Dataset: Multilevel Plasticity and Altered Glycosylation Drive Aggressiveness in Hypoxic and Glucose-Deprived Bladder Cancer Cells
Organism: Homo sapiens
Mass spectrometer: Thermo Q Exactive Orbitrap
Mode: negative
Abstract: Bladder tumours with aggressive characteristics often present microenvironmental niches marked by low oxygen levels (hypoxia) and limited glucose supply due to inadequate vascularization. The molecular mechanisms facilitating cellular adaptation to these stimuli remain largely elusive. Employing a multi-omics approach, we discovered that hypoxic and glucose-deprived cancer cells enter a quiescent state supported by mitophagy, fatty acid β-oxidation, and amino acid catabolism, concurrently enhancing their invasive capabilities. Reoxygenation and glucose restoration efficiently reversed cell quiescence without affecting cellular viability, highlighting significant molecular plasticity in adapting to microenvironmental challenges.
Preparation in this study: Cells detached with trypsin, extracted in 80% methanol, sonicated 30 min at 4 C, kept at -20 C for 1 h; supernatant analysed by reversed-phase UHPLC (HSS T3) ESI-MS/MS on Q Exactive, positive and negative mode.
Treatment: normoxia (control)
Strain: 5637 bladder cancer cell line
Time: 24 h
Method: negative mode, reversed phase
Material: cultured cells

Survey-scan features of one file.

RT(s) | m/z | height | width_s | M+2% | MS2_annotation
68 | 102.9558 | 1.4e6 | 17 | - |
69 | 205.8398 | 1.4e7 | 14 | - |
69 | 207.8368 | 1.3e7 | 14 | - |
69 | 209.8338 | 4.1e6 | 15 | - |
69 | 177.8445 | 1.9e6 | 13 | - |
69 | 127.8694 | 8.2e5 | 24 | - |
69 | 203.8443 | 8.1e5 | 17 | - |
69 | 221.8347 | 7.7e5 | 13 | - |
70 | 187.8733 | 2.3e6 | 13 | - |
70 | 161.8493 | 1.5e6 | 15 | - |
70 | 163.8464 | 1.4e6 | 15 | - |
70 | 154.8979 | 8.2e5 | 20 | - |
72 | 125.8723 | 1.4e6 | 24 | - |
72 | 186.8653 | 8.8e5 | 24 | - |
72 | 168.9485 | 8.3e5 | 18 | - |
73 | 215.8686 | 2.2e6 | 12 | - |
73 | 197.9021 | 1.6e6 | 12 | - |
73 | 164.9268 | 1.6e6 | 13 | - |
73 | 180.8994 | 1.4e6 | 13 | - |
73 | 189.8704 | 1.4e6 | 14 | - |
73 | 217.8657 | 1.3e6 | 13 | - |
77 | 306.0774 | 7.5e7 | 5 | 4 |
77 | 135.0305 | 6.4e7 | 4 | - |
77 | 151.0255 | 2.7e7 | 4 | - |
77 | 111.0191 | 7.4e6 | 4 | - |
77 | 346.0568 | 6.4e6 | 5 | - |
77 | 128.0345 | 5.9e6 | 4 | - |
77 | 362.0520 | 5.3e6 | 5 | - |
77 | 328.0594 | 5.2e6 | 5 | - |
77 | 279.0397 | 4.7e6 | 4 | - |
77 | 231.9679 | 4.7e6 | 4 | - |
77 | 323.0295 | 4.2e6 | 5 | - |
77 | 203.0142 | 3.9e6 | 4 | - |
77 | 201.0380 | 2.9e6 | 4 | - |
77 | 90.0266 | 2.7e6 | 4 | - |
77 | 171.0075 | 2.6e6 | 4 | - |
77 | 359.9972 | 1.8e6 | 4 | - |
77 | 358.9892 | 1.6e6 | 4 | - |
77 | 157.8625 | 1.6e6 | 23 | - |
77 | 347.0410 | 1.5e6 | 5 | - |
77 | 404.0548 | 1.4e6 | 4 | - |
77 | 225.0626 | 1.4e6 | 5 | - |
77 | 662.1044 | 1.3e6 | 4 | - |
77 | 243.0628 | 1.2e6 | 5 | - |
77 | 395.9737 | 1.2e6 | 4 | - |
77 | 159.8596 | 9.8e5 | 22 | - |
77 | 426.0368 | 9.7e5 | 4 | - |
77 | 404.0447 | 9.2e5 | 4 | - |
77 | 540.0555 | 8.7e5 | 4 | - |
77 | 136.0276 | 8.3e5 | 4 | - |
77 | 187.0011 | 7.7e5 | 4 | - |
77 | 611.1467 | 7.4e5 | 4 | - |
77 | 148.0431 | 7.1e5 | 5 | - |
77 | 173.0046 | 6.8e5 | 4 | - |
78 | 320.0632 | 5.2e6 | 5 | - |
78 | 213.8894 | 5.0e6 | 6 | - |
78 | 178.9201 | 3.7e6 | 5 | - |
78 | 215.8864 | 3.2e6 | 8 | 16 |
78 | 214.8972 | 2.5e6 | 5 | - |
78 | 302.0527 | 2.2e6 | 5 | - |
78 | 146.9824 | 2.1e6 | 5 | - |
78 | 180.0663 | 1.8e6 | 5 | - |
78 | 216.8943 | 1.5e6 | 5 | - |
78 | 180.9171 | 1.1e6 | 5 | - |
78 | 188.9490 | 9.8e5 | 6 | - |
78 | 157.0113 | 9.8e5 | 6 | - |
78 | 208.9834 | 9.7e5 | 5 | - |
78 | 176.9982 | 9.3e5 | 8 | - |
78 | 218.9825 | 7.8e5 | 8 | - |
78 | 174.0017 | 6.9e5 | 5 | - |
79 | 160.8417 | 3.3e7 | 16 | - |
82 | 115.0028 | 1.6e6 | 7 | - |
83 | 205.8399 | 6.9e6 | 9 | - |
83 | 207.8369 | 6.2e6 | 23 | - |
83 | 187.8731 | 1.5e6 | 18 | - |
85 | 215.8687 | 1.6e6 | 30 | - |
85 | 219.8457 | 7.6e5 | 34 | - |
87 | 130.0866 | 6.5e6 | 6 | - |
87 | 303.0511 | 3.7e6 | 6 | 36 |
87 | 330.0703 | 1.6e6 | 6 | - |
87 | 276.0185 | 9.7e5 | 8 | - |
87 | 282.0853 | 9.1e5 | 6 | - |
87 | 325.0332 | 7.3e5 | 6 | - |
87 | 198.0747 | 6.6e5 | 6 | - |
88 | 267.0744 | 2.8e7 | 6 | 1 |
88 | 117.0185 | 6.0e6 | 6 | - |
88 | 365.0517 | 1.4e6 | 6 | - |
88 | 335.0621 | 1.0e6 | 6 | - |
92 | 197.9023 | 1.4e6 | 39 | - |
94 | 283.0694 | 1.0e6 | 4 | - |
100 | 207.9312 | 2.9e6 | 73 | - |
100 | 180.8994 | 1.9e6 | 314 | - |
100 | 164.9268 | 1.8e6 | 40 | - |
100 | 196.8942 | 9.6e5 | 134 | - |
100 | 159.8782 | 6.9e5 | 395 | - |
103 | 131.0343 | 7.2e5 | 6 | - |
104 | 164.0713 | 1.9e7 | 5 | - |
104 | 170.8705 | 2.3e6 | 127 | - |
104 | 310.0031 | 2.1e6 | 5 | - |
104 | 172.8676 | 1.5e6 | 96 | - |
104 | 232.0595 | 1.2e6 | 5 | - |
104 | 294.0307 | 1.1e6 | 5 | - |
104 | 299.9741 | 9.8e5 | 5 | - |
107 | 115.0392 | 7.8e5 | 205 | - |
108 | 218.1036 | 1.3e7 | 5 | - |
115 | 307.8570 | 6.9e5 | 100 | - |
119 | 203.0825 | 6.5e6 | 4 | - |
120 | 198.0327 | 6.3e7 | 5 | 32 |
120 | 178.9775 | 2.1e7 | 196 | 2 |
120 | 150.9823 | 6.8e6 | 211 | - |
120 | 343.9640 | 4.5e6 | 4 | 32 |
120 | 327.9917 | 2.4e6 | 4 | 30 |
120 | 266.0210 | 2.1e6 | 4 | - |
120 | 206.9728 | 1.8e6 | 185 | - |
120 | 333.9354 | 1.8e6 | 4 | - |
120 | 332.0134 | 1.2e6 | 4 | - |
120 | 335.9324 | 1.1e6 | 4 | - |
120 | 360.9545 | 1.0e6 | 4 | - |
120 | 286.0077 | 1.0e6 | 4 | - |
120 | 181.0059 | 8.9e5 | 4 | - |
120 | 342.9562 | 8.3e5 | 4 | - |
120 | 304.0184 | 7.5e5 | 4 | - |
120 | 162.0556 | 7.5e5 | 4 | - |
120 | 342.9671 | 6.6e5 | 4 | - |
121 | 145.0500 | 3.4e6 | 5 | - |
125 | 181.0504 | 7.2e5 | 4 | - |
129 | 277.1236 | 2.6e6 | 5 | - |
130 | 239.9038 | 8.2e5 | 291 | - |
132 | 190.0542 | 2.0e6 | 4 | - |
141 | 159.0658 | 1.6e6 | 7 | - |
143 | 165.0189 | 2.0e6 | 17 | - |
145 | 178.0507 | 6.6e5 | 8 | - |
147 | 129.0550 | 9.4e5 | 9 | - |
151 | 186.1134 | 4.8e6 | 5 | - |
155 | 209.0457 | 8.1e6 | 7 | - |
157 | 213.9640 | 8.5e5 | 5 | - |
158 | 192.0665 | 1.4e6 | 5 | - |
161 | 131.0706 | 7.9e5 | 17 | - |
162 | 173.0816 | 7.4e6 | 7 | - |
166 | 159.1022 | 1.5e6 | 8 | - |
172 | 200.1292 | 8.5e5 | 5 | - |
174 | 171.0659 | 1.1e6 | 11 | - |
175 | 353.0501 | 1.7e6 | 5 | - |
183 | 157.0865 | 8.1e5 | 17 | - |
186 | 228.9606 | 5.6e6 | 207 | - |
187 | 256.9558 | 1.9e6 | 221 | - |
189 | 187.0974 | 1.6e7 | 7 | - |
189 | 287.0233 | 9.9e5 | 7 | - |
191 | 226.0279 | 1.7e6 | 5 | - |
195 | 240.0438 | 1.2e6 | 5 | - |
199 | 195.9679 | 7.9e5 | 208 | - |
200 | 214.1451 | 2.1e6 | 7 | - |
204 | 145.0864 | 3.6e6 | 9 | - |
205 | 121.0287 | 1.2e6 | 360 | - |
214 | 296.9824 | 1.0e6 | 16 | - |
216 | 182.9884 | 3.6e7 | 13 | - |
216 | 112.9847 | 1.5e7 | 16 | - |
216 | 228.9944 | 7.4e6 | 13 | - |
216 | 245.9848 | 3.7e6 | 14 | - |
216 | 132.9911 | 1.4e6 | 13 | - |
216 | 366.9857 | 1.2e6 | 9 | - |
221 | 201.1132 | 1.3e6 | 7 | - |
222 | 159.1022 | 2.1e6 | 8 | - |
222 | 230.1401 | 1.8e6 | 9 | - |
225 | 138.0190 | 1.5e6 | 17 | - |
225 | 168.1026 | 1.2e6 | 7 | - |
225 | 171.1023 | 1.0e6 | 17 | - |
230 | 228.1608 | 4.1e6 | 7 | - |
231 | 250.9083 | 1.1e6 | 187 | - |
233 | 190.9283 | 8.5e6 | 303 | - |
233 | 146.9380 | 7.3e6 | 304 | - |
234 | 308.8648 | 1.8e6 | 263 | - |
243 | 192.0487 | 7.2e5 | 5 | - |
243 | 333.0926 | 7.0e5 | 7 | - |
249 | 159.1022 | 7.9e5 | 9 | - |
251 | 194.9053 | 7.8e5 | 308 | - |
252 | 102.9478 | 1.4e6 | 302 | - |
255 | 215.1290 | 1.5e6 | 7 | - |
255 | 211.0977 | 1.1e6 | 9 | - |
260 | 183.0045 | 7.1e5 | 13 | - |
261 | 224.9091 | 6.3e6 | 266 | - |
261 | 306.9385 | 7.5e5 | 207 | - |
263 | 242.1767 | 2.2e7 | 7 | 1 |
263 | 180.9187 | 1.3e6 | 248 | - |
263 | 342.1020 | 9.4e5 | 7 | - |
265 | 171.1023 | 2.4e6 | 8 | - |
268 | 173.1180 | 6.7e5 | 8 | - |
272 | 401.0891 | 9.9e5 | 8 | - |
274 | 240.9113 | 3.4e6 | 315 | - |
274 | 103.9193 | 1.3e6 | 323 | - |
274 | 325.8550 | 7.1e5 | 249 | - |
274 | 152.0347 | 6.9e5 | 9 | - |
276 | 320.8873 | 3.0e6 | 273 | - |
276 | 337.8777 | 7.5e5 | 192 | - |
276 | 310.8585 | 7.4e5 | 204 | - |
281 | 351.2189 | 1.7e6 | 7 | - | C20H31O5-
294 | 251.0965 | 3.8e6 | 8 | 4 |
298 | 173.1180 | 1.2e6 | 8 | - |
299 | 189.9314 | 1.8e6 | 383 | - |
303 | 183.1025 | 8.9e5 | 8 | - |
304 | 209.0854 | 2.1e6 | 8 | 5 |
304 | 236.9797 | 1.1e6 | 25 | - |
306 | 221.0822 | 1.7e6 | 9 | - |
312 | 240.9027 | 8.8e5 | 111 | - |
314 | 241.8995 | 6.6e6 | 246 | - |
314 | 474.2409 | 1.2e6 | 8 | - |
315 | 484.2696 | 1.7e7 | 8 | 4 | LPC 12:0, C20H42NO7P [M+HCOO]-
315 | 162.8386 | 3.2e6 | 148 | - |
315 | 501.2600 | 1.3e6 | 8 | - |
315 | 195.9059 | 1.2e6 | 224 | - |
315 | 170.8838 | 9.6e5 | 295 | - |
315 | 223.9122 | 8.0e5 | 294 | - |
315 | 104.9271 | 8.0e5 | 271 | - |
315 | 630.2008 | 7.9e5 | 8 | - |
319 | 351.2189 | 8.0e5 | 7 | - |
320 | 299.1986 | 1.7e6 | 7 | - | C15H27N2O4-
324 | 214.8802 | 1.7e7 | 306 | - |
324 | 216.8772 | 5.4e6 | 310 | - |
324 | 168.8867 | 3.3e6 | 211 | - |
324 | 122.8933 | 1.4e6 | 306 | - |
325 | 197.8898 | 6.3e6 | 291 | - |
325 | 162.8386 | 4.2e6 | 25 | - |
325 | 207.9187 | 2.8e6 | 299 | - |
325 | 230.9564 | 1.0e6 | 93 | - |
325 | 155.8965 | 8.7e5 | 291 | - |
325 | 243.1607 | 7.4e5 | 8 | - |
327 | 484.2692 | 8.5e7 | 8 | 4 | LPC 12:0, C20H42NO7P [M+HCOO]-
327 | 501.2599 | 5.6e6 | 9 | 4 |
327 | 474.2408 | 4.9e6 | 9 | 32 |
327 | 424.2485 | 2.9e6 | 8 | - |
327 | 153.8994 | 2.6e6 | 279 | - |
327 | 923.5419 | 2.5e6 | 6 | 14 |
327 | 584.1948 | 2.3e6 | 9 | 6 |
327 | 199.8868 | 2.2e6 | 286 | - |
327 | 630.2008 | 2.1e6 | 8 | 8 |
327 | 614.2281 | 2.0e6 | 9 | 6 |
327 | 126.8802 | 1.9e6 | 51 | - |
327 | 152.9780 | 1.9e6 | 132 | - |
327 | 180.9732 | 1.5e6 | 13 | - |
327 | 552.2575 | 1.4e6 | 9 | - |
327 | 136.9091 | 1.4e6 | 310 | - |
327 | 163.9284 | 1.3e6 | 269 | - |
327 | 128.8773 | 1.2e6 | 34 | - |
327 | 629.2041 | 6.9e5 | 9 | - |
328 | 141.8674 | 3.1e6 | 259 | 58 |
328 | 123.9012 | 1.6e6 | 193 | - |
329 | 187.8609 | 1.7e7 | 363 | - |
329 | 189.8580 | 1.0e7 | 363 | - |
329 | 191.8550 | 1.7e6 | 361 | - |
329 | 239.0601 | 1.2e6 | 8 | - |
329 | 185.8655 | 1.0e6 | 363 | - |
329 | 355.0299 | 9.3e5 | 7 | 12 |
329 | 294.9831 | 7.8e5 | 9 | - |
331 | 212.8848 | 1.0e6 | 304 | - |
331 | 270.2083 | 9.9e5 | 8 | - |
341 | 174.9558 | 1.6e7 | 228 | - |
341 | 158.9781 | 2.7e6 | 278 | - |
341 | 146.9608 | 1.1e6 | 377 | - |
344 | 145.9411 | 1.4e6 | 379 | - |
344 | 187.1339 | 7.6e5 | 8 | - |
349 | 143.1071 | 7.7e5 | 572 | - |
358 | 160.8416 | 3.1e6 | 13 | - |
359 | 293.1769 | 1.2e6 | 8 | - | C17H25O4-
363 | 242.9439 | 6.8e5 | 403 | - |
374 | 288.9374 | 6.5e5 | 371 | - |
386 | 304.9155 | 1.5e6 | 359 | - |
387 | 174.9558 | 1.5e7 | 165 | - |
387 | 191.9461 | 3.1e6 | 394 | - |
387 | 279.1610 | 7.1e5 | 7 | - |
387 | 319.8904 | 6.8e5 | 357 | - |
390 | 239.1293 | 2.5e6 | 7 | - |
395 | 512.3009 | 1.5e6 | 8 | - | LPC 14:0, C22H46NO7P [M+HCOO]-
395 | 327.2300 | 6.7e5 | 8 | - |
396 | 160.8416 | 4.1e6 | 37 | - |
396 | 162.8387 | 3.8e6 | 50 | - |
396 | 287.0822 | 2.3e6 | 7 | - |
396 | 459.2041 | 2.0e6 | 8 | - |
396 | 303.0546 | 1.9e6 | 7 | - |
396 | 157.1229 | 1.6e6 | 8 | - |
402 | 194.0822 | 3.0e6 | 8 | - |
406 | 242.0828 | 3.8e6 | 7 | - |
408 | 158.9781 | 2.6e6 | 67 | - |
418 | 162.8387 | 4.3e6 | 21 | - |
418 | 210.8674 | 1.1e6 | 157 | - |
425 | 538.3170 | 1.4e6 | 16 | - |
439 | 162.8387 | 4.8e6 | 21 | - |
439 | 524.2801 | 8.6e5 | 8 | - | LPE 22:6, C27H44NO7P [M-H]-
440 | 500.2801 | 1.2e6 | 7 | - |
443 | 171.1387 | 9.8e5 | 194 | - |
443 | 564.3326 | 8.9e5 | 7 | - | LPC 18:2, C26H50NO7P [M+HCOO]-
443 | 313.0796 | 7.8e5 | 5 | - |
443 | 301.0979 | 7.5e5 | 8 | - |
443 | 229.1449 | 7.3e5 | 7 | - |
444 | 213.8833 | 1.3e6 | 203 | - |
451 | 132.8671 | 2.5e6 | 375 | - |
455 | 162.8387 | 5.5e6 | 16 | - |
455 | 540.3325 | 2.3e6 | 7 | 5 |
457 | 277.1453 | 1.4e6 | 5 | - |
459 | 136.8624 | 7.5e5 | 260 | - |
460 | 162.8386 | 5.8e6 | 7 | - |
460 | 183.8481 | 9.0e5 | 119 | - |
460 | 208.9365 | 8.0e5 | 199 | - |
461 | 170.8329 | 9.2e5 | 160 | - |
461 | 225.9269 | 7.8e5 | 212 | - |
465 | 452.2799 | 2.3e6 | 7 | - | LPE 16:0, C21H44NO7P [M-H]-
468 | 158.9781 | 2.2e6 | 27 | - |
469 | 160.8417 | 6.8e6 | 102 | - |
469 | 162.8387 | 6.4e6 | 32 | 31 |
469 | 530.3037 | 8.9e5 | 7 | 27 |
470 | 540.3325 | 1.1e7 | 7 | 5 |
470 | 557.3227 | 1.2e6 | 7 | - |
473 | 478.2955 | 7.4e5 | 8 | - |
474 | 239.0678 | 2.5e6 | 5 | - |
477 | 566.3483 | 2.5e6 | 8 | 6 | LPC 18:1, C26H52NO7P [M+HCOO]-
480 | 388.1568 | 1.4e6 | 5 | - |
486 | 478.2954 | 4.3e6 | 8 | 4 | LPE 18:1, C23H46NO7P [M-H]-
486 | 134.8646 | 2.3e6 | 179 | - |
488 | 436.2847 | 6.9e6 | 7 | 3 |
488 | 233.1551 | 1.0e6 | 8 | - |
490 | 566.3482 | 7.5e6 | 9 | 6 | LPC 18:1, C26H52NO7P [M+HCOO]-
490 | 583.3386 | 9.4e5 | 8 | - |
493 | 526.3533 | 1.0e6 | 8 | - |
494 | 250.1455 | 2.4e6 | 5 | - |
496 | 158.9781 | 1.9e6 | 33 | - |
497 | 524.3376 | 6.7e5 | 12 | - |
506 | 186.8639 | 1.4e6 | 84 | - |
506 | 188.8611 | 1.0e6 | 141 | - |
506 | 462.3008 | 8.6e5 | 9 | - |
525 | 182.9884 | 1.3e7 | 138 | - |
525 | 199.1703 | 2.0e6 | 7 | - |
525 | 804.5793 | 1.4e6 | 139 | 14 | PC 34:1, C42H82NO8P [M+HCOO]-
526 | 228.9944 | 2.5e6 | 192 | - |
526 | 165.0404 | 8.9e5 | 7 | - |
528 | 480.3112 | 9.1e5 | 7 | - |
536 | 250.1454 | 5.4e6 | 7 | - |
539 | 130.9914 | 6.2e6 | 114 | - |
540 | 209.9491 | 1.4e6 | 49 | 14 |
544 | 480.3110 | 5.0e6 | 7 | 4 |
552 | 568.3638 | 2.0e6 | 8 | 6 | LPC 18:0, C26H54NO7P [M+HCOO]-
562 | 169.8337 | 1.4e6 | 66 | - |
562 | 167.8363 | 1.0e6 | 80 | - |
562 | 257.8198 | 7.2e5 | 19 | - |
562 | 255.8228 | 7.1e5 | 20 | - |
567 | 197.8079 | 2.2e6 | 30 | - |
567 | 271.2287 | 7.5e5 | 7 | - |
568 | 464.3159 | 2.7e6 | 7 | 4 |
568 | 195.8108 | 1.8e6 | 28 | - |
572 | 199.8049 | 1.0e6 | 30 | 22 |
574 | 146.0102 | 1.9e6 | 205 | - |
574 | 136.8909 | 1.4e6 | 14 | - |
582 | 301.2181 | 1.9e6 | 5 | - |
583 | 146.0101 | 2.2e6 | 9 | - |
595 | 271.2286 | 3.8e6 | 8 | 2 | C16H31O3-
595 | 239.0600 | 9.6e5 | 5 | - |
598 | 227.2018 | 2.8e6 | 5 | - |
604 | 182.9883 | 1.1e7 | 22 | - |
604 | 146.0101 | 3.1e6 | 12 | - |
605 | 161.9131 | 1.3e6 | 32 | - |
606 | 327.2338 | 1.9e7 | 5 | 3 |
606 | 134.8939 | 1.2e7 | 31 | - |
608 | 182.9883 | 1.1e7 | 35 | - |
608 | 144.9911 | 1.3e6 | 69 | - |
614 | 375.2764 | 9.1e5 | 5 | - |
617 | 303.2338 | 7.8e6 | 5 | 2 |
617 | 253.2179 | 2.2e6 | 12 | - |
617 | 681.2986 | 1.0e6 | 4 | - |
617 | 698.2890 | 7.6e5 | 4 | - |
625 | 329.2496 | 4.1e6 | 5 | - |
626 | 279.2337 | 3.4e6 | 5 | - |
626 | 161.9131 | 1.8e6 | 20 | - |
626 | 375.2763 | 1.6e6 | 5 | - |
626 | 365.2474 | 1.1e6 | 5 | 34 |
640 | 578.3499 | 1.3e6 | 5 | - |
641 | 761.5562 | 7.9e5 | 12 | 15 |
641 | 355.2654 | 6.7e5 | 4 | - |
645 | 146.0101 | 1.1e7 | 23 | - |
645 | 161.9131 | 2.1e6 | 11 | - |
645 | 158.9749 | 1.7e6 | 33 | - |
646 | 132.8671 | 1.9e6 | 104 | - |
648 | 604.3658 | 6.8e5 | 7 | - |
652 | 265.1486 | 2.6e7 | 9 | 4 |
653 | 297.1537 | 3.0e6 | 18 | 4 |
654 | 305.2494 | 1.2e6 | 5 | - |
654 | 296.9823 | 7.8e5 | 74 | - |
657 | 146.0101 | 1.4e7 | 12 | - |
657 | 331.2652 | 7.9e5 | 5 | - |
660 | 134.8939 | 2.5e7 | 35 | - |
660 | 112.9847 | 1.6e7 | 103 | - |
660 | 255.2335 | 1.0e7 | 6 | 1 |
660 | 146.9652 | 9.1e6 | 77 | - |
660 | 136.8910 | 8.5e6 | 45 | - |
660 | 161.9131 | 4.3e6 | 24 | - |
660 | 135.8940 | 2.9e6 | 35 | 31 |
660 | 130.9914 | 2.8e6 | 64 | - |
660 | 887.5189 | 2.4e6 | 12 | 40 |
660 | 199.0584 | 1.9e6 | 74 | - |
660 | 132.8994 | 1.3e6 | 46 | - |
660 | 914.5381 | 8.7e5 | 9 | 15 |
661 | 146.0101 | 1.6e7 | 7 | - |
661 | 116.9276 | 1.1e7 | 47 | - |
